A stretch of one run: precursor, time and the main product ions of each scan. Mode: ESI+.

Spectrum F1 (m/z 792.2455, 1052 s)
184.0728 / 999,
132.1014 / 102

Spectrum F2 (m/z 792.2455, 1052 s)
775.6556 / 55,
774.7368 / 999,
773.7346 / 416,
765.8633 / 62,
760.7432 / 85,
757.1018 / 146,
747.7011 / 59,
743.0515 / 364,
731.7484 / 45,
635.4291 / 48,
505.2473 / 197,
504.3279 / 66,
503.2015 / 62,
446.8950 / 66,
431.2804 / 58,
430.3583 / 75,
429.2301 / 75,
427.2642 / 48,
370.8482 / 73,
357.1205 / 40,
280.9994 / 73,
184.0572 / 137

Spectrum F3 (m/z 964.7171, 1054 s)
947.7272 / 194,
946.8214 / 454,
946.0164 / 108,
932.7154 / 88,
928.8279 / 51,
757.6848 / 168,
756.7767 / 79,
755.6599 / 59,
686.5015 / 70,
567.5493 / 999,
566.5932 / 866,
565.5801 / 515,
549.6694 / 91,
548.6422 / 99,
547.4825 / 59,
531.6158 / 43,
382.2394 / 42,
381.1967 / 42

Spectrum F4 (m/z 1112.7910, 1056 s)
1095.0273 / 216,
675.5233 / 59,
661.4638 / 999,
643.4502 / 464,
625.4957 / 50,
592.3818 / 56

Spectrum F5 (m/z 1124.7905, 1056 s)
1106.9131 / 253,
959.9254 / 44,
661.4624 / 999,
647.5020 / 41,
643.4674 / 514,
625.4636 / 49,
592.4302 / 45

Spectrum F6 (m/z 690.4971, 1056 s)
672.6683 / 198,
671.6548 / 131,
549.5419 / 999,
548.6086 / 297,
547.6434 / 121,
184.0431 / 258

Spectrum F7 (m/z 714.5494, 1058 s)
184.0728 / 999,
104.1065 / 182

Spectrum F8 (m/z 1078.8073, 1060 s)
1061.8187 / 92,
1060.8311 / 350,
1043.0692 / 42,
947.9351 / 50,
641.5900 / 54,
627.4779 / 999,
609.5728 / 185

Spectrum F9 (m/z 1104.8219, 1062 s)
1086.9645 / 485,
1072.9279 / 56,
1069.0110 / 64,
1061.0333 / 60,
1046.9480 / 390,
641.6307 / 47,
628.4312 / 42,
627.5384 / 999,
609.5212 / 232,
591.4855 / 45

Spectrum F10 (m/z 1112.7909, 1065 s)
1094.8434 / 223,
675.5111 / 193,
661.4475 / 999,
657.5264 / 89,
647.5229 / 106,
643.4458 / 408,
629.4808 / 49,
625.5401 / 54

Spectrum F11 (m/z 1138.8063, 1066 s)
1138.8053 / 999,
1032.6537 / 46,
855.3929 / 47,
824.6469 / 46,
776.1390 / 45,
716.7943 / 39,
655.6575 / 49,
643.3781 / 78,
632.5353 / 171,
614.5207 / 65,
563.1179 / 58,
547.4469 / 167,
489.6694 / 52,
478.4133 / 65,
463.7625 / 43,
450.4278 / 68,
379.0091 / 49,
314.2071 / 61,
297.7575 / 40,
296.1938 / 82,
294.2097 / 48,
187.1431 / 62,
183.8600 / 44,
131.8302 / 37,
127.0362 / 40,
101.0533 / 37

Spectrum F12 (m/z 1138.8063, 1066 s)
1120.9130 / 282,
973.8139 / 49,
675.4974 / 227,
661.4267 / 999,
657.4663 / 133,
643.4340 / 539,
625.4926 / 60,
592.4066 / 49

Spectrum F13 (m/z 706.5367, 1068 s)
689.5380 / 397,
688.6674 / 249,
687.6415 / 99,
565.5320 / 194,
184.0116 / 999

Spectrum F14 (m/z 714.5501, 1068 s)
696.6204 / 135,
678.6008 / 128,
573.5041 / 637,
572.5054 / 54,
559.4753 / 41,
555.4949 / 403,
537.4858 / 191,
452.3165 / 63,
349.2895 / 40,
348.2895 / 48,
303.2859 / 99,
302.2830 / 74,
282.2796 / 47,
184.0727 / 999,
168.0777 / 104,
104.1064 / 346

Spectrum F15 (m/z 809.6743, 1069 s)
525.3157 / 52,
256.2339 / 68,
255.2310 / 120,
186.0771 / 215,
185.0758 / 338,
184.0728 / 999

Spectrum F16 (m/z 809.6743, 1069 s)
792.7767 / 71,
791.7104 / 999,
781.6882 / 49,
777.7599 / 72,
773.7906 / 99,
728.7207 / 246,
707.7557 / 54,
696.6537 / 943

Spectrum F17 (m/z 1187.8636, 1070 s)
1170.8146 / 192,
1169.9347 / 999,
1156.0592 / 197,
1151.9957 / 124,
1144.1360 / 131,
1141.7800 / 55,
1139.1428 / 49,
1131.0076 / 80,
1129.9198 / 88,
1123.8041 / 58,
1119.9811 / 60,
1116.2312 / 56,
1098.4838 / 47,
1006.7751 / 64,
929.8254 / 93,
909.6862 / 56,
890.9256 / 66,
888.8597 / 53,
875.4557 / 54,
867.9326 / 124,
845.9063 / 46,
769.4740 / 51,
757.7103 / 47,
716.7813 / 58,
694.7853 / 68,
663.6793 / 48,
662.7097 / 69,
607.8171 / 47

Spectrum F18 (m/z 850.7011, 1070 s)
833.7531 / 102,
832.7664 / 999,
818.8253 / 43,
815.6880 / 47,
814.7354 / 119,
792.7935 / 44,
696.6955 / 72

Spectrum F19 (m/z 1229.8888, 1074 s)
1220.4148 / 119,
1212.5000 / 226,
1211.8788 / 999,
1202.3065 / 197,
1197.9498 / 233,
1197.0424 / 110,
1194.1052 / 240,
1185.8846 / 173,
1171.8167 / 128,
1154.8994 / 122,
1130.0721 / 129,
1112.6558 / 129,
1101.9852 / 132,
1091.6637 / 129,
1084.9409 / 151,
1070.1212 / 119,
1013.9564 / 282,
1008.0183 / 141,
991.7871 / 111,
951.7400 / 119,
861.9042 / 119,
827.8167 / 136,
761.7735 / 126,
731.4305 / 113,
728.9999 / 275,
675.6548 / 175,
647.3185 / 112,
640.3563 / 110

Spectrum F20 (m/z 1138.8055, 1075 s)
1138.8022 / 999,
992.9987 / 68,
927.0200 / 55,
851.7560 / 49,
827.6564 / 54,
754.5388 / 61,
742.2413 / 53,
722.0503 / 73,
660.5453 / 66,
643.3821 / 83,
632.5337 / 104,
621.0007 / 64,
547.4521 / 110,
535.5947 / 55,
456.9333 / 48,
450.4300 / 74,
414.1196 / 50,
396.2511 / 56,
320.1927 / 56,
297.7221 / 53,
279.9859 / 56,
266.1160 / 48,
249.2077 / 42,
249.2003 / 41,
248.1373 / 50,
166.9456 / 59,
163.1066 / 44

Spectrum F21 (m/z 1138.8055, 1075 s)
1120.9426 / 283,
1080.9746 / 66,
675.4598 / 66,
661.4624 / 999,
643.4702 / 542,
625.4181 / 67,
592.4810 / 59

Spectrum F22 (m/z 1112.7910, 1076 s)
1094.9462 / 331,
947.9477 / 41,
661.4857 / 999,
647.4106 / 193,
643.4648 / 436,
629.5509 / 87,
625.5144 / 56,
592.3279 / 63

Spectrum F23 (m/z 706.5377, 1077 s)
689.5378 / 385,
688.7938 / 155,
184.0197 / 999

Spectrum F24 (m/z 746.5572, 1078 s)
728.6568 / 340,
727.6780 / 54,
704.7008 / 41,
522.4468 / 55,
498.4066 / 119,
484.3943 / 156,
480.4009 / 70,
185.9889 / 111,
184.9944 / 312,
183.9882 / 999

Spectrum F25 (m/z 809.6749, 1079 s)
186.0772 / 195,
185.0765 / 274,
184.0729 / 999

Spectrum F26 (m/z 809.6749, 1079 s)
792.8102 / 97,
791.7353 / 999,
791.0544 / 85,
781.4626 / 41,
777.7490 / 59,
773.7761 / 123,
751.8055 / 43,
749.7026 / 42,
728.7897 / 111,
707.7529 / 120,
696.6171 / 468,
186.0629 / 70,
185.0224 / 66,
183.9950 / 258

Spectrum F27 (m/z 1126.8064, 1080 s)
1108.9064 / 235,
675.5385 / 60,
661.4553 / 999,
643.4024 / 242

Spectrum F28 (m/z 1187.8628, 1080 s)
1170.8885 / 134,
1169.9078 / 999,
1159.7140 / 71,
1155.9733 / 165,
1151.8569 / 121,
1129.8474 / 691,
1128.9305 / 71,
1123.9796 / 54,
1021.7114 / 74,
1001.8467 / 88,
988.4541 / 65,
923.9587 / 54,
909.5305 / 82,
886.8719 / 56,
849.4347 / 66,
841.4933 / 73,
797.1151 / 57,
775.6405 / 64,
738.4611 / 65,
717.4084 / 55,
664.5574 / 83,
663.5486 / 381,
662.5114 / 141,
661.6014 / 74,
627.4771 / 56,
595.6068 / 76,
559.5995 / 72,
452.1681 / 77

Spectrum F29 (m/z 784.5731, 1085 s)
766.8284 / 77,
185.9947 / 90,
184.9689 / 300,
183.9908 / 999

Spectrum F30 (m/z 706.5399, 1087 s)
689.5673 / 999,
688.8329 / 240,
687.7274 / 47,
551.6044 / 42,
429.3693 / 71,
364.2988 / 41,
184.0368 / 893

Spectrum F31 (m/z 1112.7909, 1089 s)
1112.7823 / 999,
983.4208 / 70,
814.1390 / 66,
691.8704 / 68,
661.5148 / 63,
661.3907 / 109,
643.3782 / 196,
634.5076 / 117,
625.3718 / 91,
616.4976 / 65,
606.5178 / 267,
597.3838 / 76,
521.4258 / 206,
519.5950 / 61,
507.5639 / 64,
499.7363 / 63,
481.5280 / 62,
453.2902 / 62,
397.3641 / 70,
397.2415 / 76,
368.1155 / 71,
296.1972 / 100,
277.2118 / 65,
271.9554 / 64,
256.0901 / 67,
201.1205 / 110,
125.0107 / 70,
96.9334 / 61

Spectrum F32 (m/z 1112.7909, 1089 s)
1094.8756 / 208,
661.4365 / 999,
643.4709 / 481,
625.4002 / 58

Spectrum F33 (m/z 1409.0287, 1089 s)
1234.0996 / 698,
1233.1261 / 999

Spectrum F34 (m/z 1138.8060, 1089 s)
1138.8098 / 999,
660.5295 / 91,
651.6979 / 69,
643.3784 / 336,
632.5349 / 385,
625.3708 / 117,
615.3912 / 85,
614.5234 / 132,
547.4451 / 306,
529.4313 / 67,
512.2927 / 89,
504.3262 / 61,
497.3132 / 53,
496.3071 / 65,
478.4250 / 88,
461.2773 / 88,
450.4321 / 175,
432.4203 / 96,
407.6624 / 71,
397.2454 / 86,
394.2853 / 51,
394.2543 / 50,
330.1776 / 69,
314.2119 / 99,
301.0795 / 54,
296.1978 / 111,
201.1236 / 125,
112.1372 / 60

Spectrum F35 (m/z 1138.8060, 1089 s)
1120.8594 / 215,
675.4297 / 69,
661.4232 / 999,
643.4076 / 440,
625.4268 / 65,
592.3820 / 49

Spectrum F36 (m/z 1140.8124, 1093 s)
1122.8990 / 441,
975.9230 / 56,
957.8632 / 40,
676.5461 / 66,
663.4591 / 650,
662.4531 / 999,
661.4727 / 493,
658.5105 / 44,
645.4531 / 333,
644.4925 / 522,
643.5305 / 277,
626.4312 / 56,
593.4418 / 55,
592.4999 / 43

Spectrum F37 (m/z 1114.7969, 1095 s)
1096.8708 / 622,
1046.8140 / 67,
949.7786 / 40,
663.4604 / 786,
662.4709 / 999,
661.3925 / 447,
645.4401 / 293,
644.4658 / 532,
643.4634 / 233,
627.4835 / 44,
626.4287 / 51,
593.4791 / 62

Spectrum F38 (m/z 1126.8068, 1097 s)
1108.8866 / 274,
961.9136 / 40,
675.4424 / 198,
661.4425 / 999,
657.4187 / 110,
643.4275 / 466,
625.4265 / 64,
592.4303 / 44

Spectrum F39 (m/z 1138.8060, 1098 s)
1120.8562 / 241,
675.5172 / 45,
661.4399 / 999,
643.4237 / 523,
625.4741 / 74,
592.4531 / 40

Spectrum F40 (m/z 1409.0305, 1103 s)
1234.0648 / 744,
1233.0603 / 999

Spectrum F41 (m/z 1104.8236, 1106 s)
1086.8342 / 230,
973.9323 / 42,
627.4245 / 999,
609.4317 / 434,
591.3994 / 49,
558.4497 / 51

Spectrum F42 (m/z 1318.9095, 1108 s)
1302.1847 / 206,
1301.0490 / 999,
1291.5376 / 114,
1287.1381 / 72,
1283.0186 / 166,
1276.0547 / 115,
1223.9790 / 94,
1176.7889 / 82,
1161.9595 / 115,
1158.8392 / 114,
1051.8793 / 102,
1034.0457 / 152,
1026.8579 / 73,
1005.9222 / 124,
983.8043 / 138,
890.0302 / 80,
887.8679 / 135,
871.7100 / 90,
814.0491 / 108,
787.9927 / 73,
721.5792 / 139,
619.7915 / 73,
517.4368 / 94,
483.3144 / 93,
413.2993 / 74,
399.4202 / 86,
357.1635 / 81,
331.4030 / 95

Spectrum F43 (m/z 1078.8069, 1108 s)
652.5238 / 118,
634.5145 / 309,
627.4088 / 238,
609.3961 / 999,
606.5198 / 526,
591.3852 / 437,
588.5102 / 126,
581.3967 / 128,
539.4376 / 201,
521.4296 / 872,
514.3218 / 103,
496.3101 / 271,
478.3024 / 232,
468.3170 / 112,
452.4107 / 219,
427.2893 / 187,
424.4151 / 270,
409.2813 / 134,
397.2428 / 309,
379.2307 / 110,
328.2222 / 109,
314.2069 / 313,
310.2128 / 143,
296.1960 / 326,
231.1694 / 93,
201.1227 / 262,
183.1123 / 150,
173.1275 / 231

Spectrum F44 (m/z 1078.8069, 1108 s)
1060.8854 / 210,
947.8835 / 58,
627.4764 / 999,
609.4719 / 407,
591.5417 / 46,
558.5187 / 52

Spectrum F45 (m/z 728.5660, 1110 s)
587.5211 / 200,
569.5108 / 177,
551.5005 / 93,
363.3076 / 46,
362.3055 / 45,
303.2864 / 51,
302.2829 / 51,
184.0728 / 999

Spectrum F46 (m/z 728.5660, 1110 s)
710.6442 / 999,
709.8660 / 383,
587.5547 / 523,
586.5368 / 115,
573.5394 / 53,
569.6267 / 74,
566.4830 / 57,
548.5325 / 219,
184.0319 / 98

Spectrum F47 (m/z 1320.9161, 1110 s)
1303.0559 / 999,
1302.2736 / 307,
1285.2686 / 160,
1276.1908 / 148,
1241.7256 / 105,
1112.0194 / 182,
1109.7980 / 143,
1071.9390 / 125,
1065.7285 / 116,
1053.8434 / 158,
1040.0358 / 143,
1036.8629 / 108,
1010.1938 / 80,
974.9244 / 146,
955.2351 / 200,
899.6732 / 133,
884.9493 / 74,
833.7449 / 108,
828.9401 / 94,
767.6468 / 104,
751.6172 / 139,
740.5997 / 124,
623.5198 / 122,
612.3943 / 136,
441.3626 / 82,
401.3883 / 81,
372.1146 / 88,
285.2528 / 85

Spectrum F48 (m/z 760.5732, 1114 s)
742.7111 / 170,
702.6962 / 54,
186.0131 / 109,
185.0248 / 259,
184.0211 / 999

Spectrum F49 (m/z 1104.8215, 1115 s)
1068.3611 / 381,
872.1042 / 344,
759.8287 / 340,
725.0782 / 411,
632.5378 / 849,
627.4067 / 472,
614.5103 / 546,
609.3974 / 999,
589.7499 / 378,
547.4420 / 553,
496.3177 / 495,
402.0327 / 310,
346.0240 / 356,
158.8492 / 329,
137.8828 / 320

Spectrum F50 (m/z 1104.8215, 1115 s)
1086.8756 / 180,
973.8153 / 47,
627.4583 / 999,
609.4195 / 480,
591.4184 / 64,
558.3964 / 57

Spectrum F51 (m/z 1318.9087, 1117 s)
1301.0648 / 766,
1286.9723 / 250,
1283.4171 / 738,
1274.9926 / 179,
1262.1238 / 498,
1179.3977 / 249,
1008.6356 / 634,
967.9827 / 221,
963.8618 / 517,
905.9142 / 313,
891.5506 / 999,
889.4383 / 761,
880.0757 / 220,
873.9302 / 301,
858.8277 / 360,
841.5162 / 409,
797.8289 / 170,
790.8332 / 383,
784.4955 / 264,
778.0050 / 443,
745.5003 / 216,
620.4532 / 235,
539.7391 / 244,
479.4415 / 257,
454.5209 / 227,
417.5052 / 413,
363.4279 / 230,
279.2667 / 571

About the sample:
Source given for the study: soil microbial community
Instrument: LTQ Orbitrap Velos Pro
Time: 20 min after wet-up
Treatment: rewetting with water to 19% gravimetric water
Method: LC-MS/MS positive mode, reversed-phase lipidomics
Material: arid grassland soil
Data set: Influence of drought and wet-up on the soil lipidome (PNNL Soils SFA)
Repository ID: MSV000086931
